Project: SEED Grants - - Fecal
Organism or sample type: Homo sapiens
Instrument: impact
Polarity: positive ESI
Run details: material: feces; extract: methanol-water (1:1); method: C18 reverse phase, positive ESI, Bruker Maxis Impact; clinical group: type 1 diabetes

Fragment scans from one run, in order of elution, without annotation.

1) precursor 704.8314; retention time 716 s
226.9520 100
158.9646 20
362.9272 18
365.1344 17
525.3499 11
438.2887 11
687.1351 10
467.3116 10
409.2669 10
685.7081 9
686.8032 9
496.3315 9
447.2910 9
621.4213 8
679.4575 8
701.4672 7
701.5631 7
380.2442 7
496.8346 7
701.2648 7
702.5219 7
90.9774 6
701.5243 6
294.9402 6
430.9117 6

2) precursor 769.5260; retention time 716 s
769.5231 100
226.9516 72
362.9261 20
767.5264 16
158.9652 14
767.7704 13
430.9156 12
768.0210 10
767.2652 7
706.4840 6
706.1417 6
294.9373 6
766.5120 5
721.4993 4
766.7573 4
721.1619 4
767.1907 4
766.2553 4
765.8674 3
706.8225 3
733.2490 3
750.1778 3
757.0969 3
90.9806 3
753.7691 2
227.9575 2
767.0260 2
766.0171 2
766.4650 2

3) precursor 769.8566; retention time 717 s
769.8591 100
226.9524 73
362.9267 15
767.5227 12
430.9154 11
768.0268 11
767.7744 9
706.4888 8
767.2729 8
768.2769 7
706.1484 6
158.9649 6
294.9399 6
766.5232 5
706.8289 4
707.1541 4
721.1575 3
767.0150 3
733.7448 3
750.1677 3
766.8598 3
749.8506 3
749.5022 3
767.2013 2
766.2660 2
721.4904 2
265.9657 2
498.8969 2
766.7549 2
767.8691 2
90.9784 2

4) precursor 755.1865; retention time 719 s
706.4852 100
755.1826 87
706.8207 82
706.1499 56
707.1513 32
752.5138 13
226.9534 13
707.4873 12
753.5125 9
751.5151 7
753.2643 7
707.8201 5
722.4858 5
722.2183 4
752.7517 4
753.0065 3
735.4983 3
706.6891 3
751.7372 3
752.8488 3
739.5023 3
735.8404 3
753.1649 3
737.2356 3
706.0624 2
739.2548 2
722.7421 2
742.7455 2
158.9596 2
736.1807 2

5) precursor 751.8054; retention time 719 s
706.4838 100
706.1502 89
706.8185 59
707.1571 37
750.1768 24
749.5044 21
749.8365 20
707.4895 12
733.2416 8
226.9535 7
725.8281 6
732.9867 5
725.4974 5
707.8271 5
733.4895 4
750.2466 4
726.1538 4
748.5187 4
749.6674 4
733.7375 4
732.2760 3
216.9237 3
733.9881 3
265.9597 3
749.9120 3
749.7493 3
748.8551 3

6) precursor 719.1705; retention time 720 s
226.9533 100
447.2916 97
679.4595 94
563.3738 85
715.8196 82
467.3108 75
717.2432 75
716.1509 69
715.4849 64
496.3300 59
505.3376 58
438.2889 58
380.2473 55
389.2504 55
409.2690 53
717.4937 53
117.0916 46
700.4724 44
621.4223 44
467.8115 42
716.4814 41
622.4273 40
700.7161 38
716.9957 35
438.7917 35
409.7720 34
564.3807 34
680.4606 31
158.9644 31
554.3760 31
157.1044 29
700.2149 29
496.8235 29
525.8501 27
175.1334 27
99.0806 26

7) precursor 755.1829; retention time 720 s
706.4855 100
755.1831 94
706.8192 77
706.1521 61
707.1528 42
753.5130 16
707.4913 14
751.5114 13
752.5138 12
226.9502 10
707.8245 5
753.2728 5
216.9214 4
752.8608 4
158.9686 4
722.4835 3
265.9619 3
752.7314 3
751.8628 3
706.0473 3
753.0122 2
739.2576 2

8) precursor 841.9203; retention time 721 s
841.9147 100
226.9528 57
362.9274 20
430.9135 19
818.5583 9
294.9403 7
839.5743 7
818.2277 7
158.9649 6
823.5474 5
818.8891 5
838.5697 5
706.1458 4
498.9027 4
566.8903 4
839.9271 4
706.8163 3
839.0729 3
216.9229 3
706.4785 3
838.9124 3
840.2898 3
783.5327 2
819.2431 2
838.3297 2
90.9768 2
707.1507 2
824.0692 2
823.8137 2
840.0784 2
838.0614 2
825.0626 2

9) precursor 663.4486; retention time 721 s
663.4549 100
226.9538 30
158.9648 21
265.9582 12
129.9875 9
652.4436 7
256.9644 7
120.9914 7

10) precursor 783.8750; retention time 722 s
783.8741 100
781.0181 6
780.7682 5
781.5333 4
780.5219 4
226.9525 4
706.4823 4
781.2729 4
764.5237 2
780.0294 2
438.2866 2
782.0374 2
769.7620 2
782.1877 2
706.1403 2
767.2757 2
158.9637 2
265.9617 2
768.5033 1
782.2829 1
780.2626 1
409.2697 1
781.8672 1
467.3118 1
247.8307 1

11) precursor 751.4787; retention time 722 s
706.4867 100
706.1498 97
706.8187 75
707.1526 46
749.5049 33
749.8401 27
707.4950 16
725.8296 14
733.4903 10
226.9521 10
726.1663 9
748.4953 9
725.4901 9
726.4982 8
158.9633 7
749.4421 6
749.7496 5
733.2333 5
748.0042 5
748.2968 4
749.9515 4
726.8281 4
749.2542 4
732.0103 3
733.9797 3
722.2168 3
737.4946 3

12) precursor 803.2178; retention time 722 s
803.2225 100
783.8749 32
783.5444 24
784.2086 22
226.9514 13
784.5408 13
799.5479 12
784.8751 10
799.8798 8
801.5358 7
801.2986 7
800.2164 5
785.2000 5
755.1913 5
706.4847 4
800.5427 4
801.0480 4
799.2135 4
800.7944 4
785.5073 3
789.0217 3
799.8224 3
362.9307 3
800.8820 3
800.7644 3
801.2042 3
265.9648 3
800.7065 3
158.9664 2
216.9225 2
786.7225 2

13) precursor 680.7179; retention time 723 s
365.1371 100
337.1045 49
680.7155 23
678.2029 22
366.1400 15
678.4537 14
677.9457 9
678.7096 8
226.9540 7
666.4584 6
677.3405 6
158.9638 5
663.9483 5
666.1981 4
663.6953 4
678.8100 4
665.9570 3
216.9260 3
664.4550 3
677.4935 3
677.8753 3
678.9575 3
134.9982 3
677.9966 3
666.9579 3
677.8251 3
678.3830 2
678.3286 2
338.1076 2
664.2017 2

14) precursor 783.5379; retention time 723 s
783.5412 100
226.9517 9
780.7651 9
781.0277 8
781.5263 8
781.2670 7
780.5210 5
781.7795 4
769.7584 3
768.5108 3
265.9666 3
706.8208 3
764.7715 3
765.0226 3
770.2576 3
158.9657 3
706.4750 3
466.8624 2
767.5228 2
243.9442 2
768.0172 2
768.9217 2
768.2776 2
764.5159 2
780.0437 2
780.1982 2
779.7963 2

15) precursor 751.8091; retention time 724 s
706.1514 100
706.4855 98
706.8196 60
707.1566 35
749.8414 27
749.5141 25
750.1727 21
725.8340 18
725.4977 15
726.1697 14
226.9541 13
707.4887 11
726.5156 7
731.9928 6
748.5175 6
733.2307 5
726.8330 4
158.9654 4
749.2517 4
707.8243 4
731.7486 4
749.7249 4
732.7523 3
748.0914 3
748.7547 3
749.1769 3
733.7273 3

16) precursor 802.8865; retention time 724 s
802.8884 100
783.5420 28
784.2083 26
783.8751 24
226.9532 23
784.5392 17
799.5491 13
799.2081 12
801.2958 9
784.8688 8
799.8886 7
755.1755 6
158.9658 6
800.5389 6
265.9633 5
706.4842 5
801.0485 5
783.2170 4
800.8779 4
769.5284 4
787.0292 4
800.7885 4
754.8608 3
799.7709 3
800.0296 3
786.5181 3
801.2134 3
706.1506 3
798.8795 3
786.2747 3
790.5255 3

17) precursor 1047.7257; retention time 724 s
1047.7294 100
226.9521 13
158.9662 4
362.9250 4
430.9103 3

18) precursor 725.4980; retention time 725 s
706.4866 100
706.1516 94
706.8222 59
707.1537 23
725.4987 22
707.4888 8
722.2310 4
722.1635 3
722.4857 3
711.4846 2
706.7455 2
721.9689 2
721.8900 2

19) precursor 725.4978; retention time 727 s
706.1537 100
706.4858 98
706.8203 58
725.4971 38
707.1557 26
707.4955 8
722.4917 3
711.2256 3
721.8401 3
722.2267 3
226.9538 3
711.4733 3
722.1678 3
722.7331 2
722.3870 2

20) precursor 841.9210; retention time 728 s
226.9526 100
841.9184 61
362.9274 28
430.9138 27
818.5591 18
158.9656 16
818.2250 16
294.9415 12
818.8920 10
498.8967 8
839.5589 7
838.5640 7
819.2271 6
838.4589 5
839.9219 5
566.8912 4
90.9766 4
819.5689 4
839.5089 4
363.9278 4
431.9160 4
840.2582 3
811.3138 3
824.5366 3
838.9492 3
840.1995 3
227.9596 3
432.9276 3
823.0701 3
838.0756 3
839.8239 3
791.7791 3
784.2139 2
839.2184 2
838.6990 2
802.8842 2

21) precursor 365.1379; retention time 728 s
90.9773 100
365.1384 64
158.9660 50
226.9538 32
184.8862 4
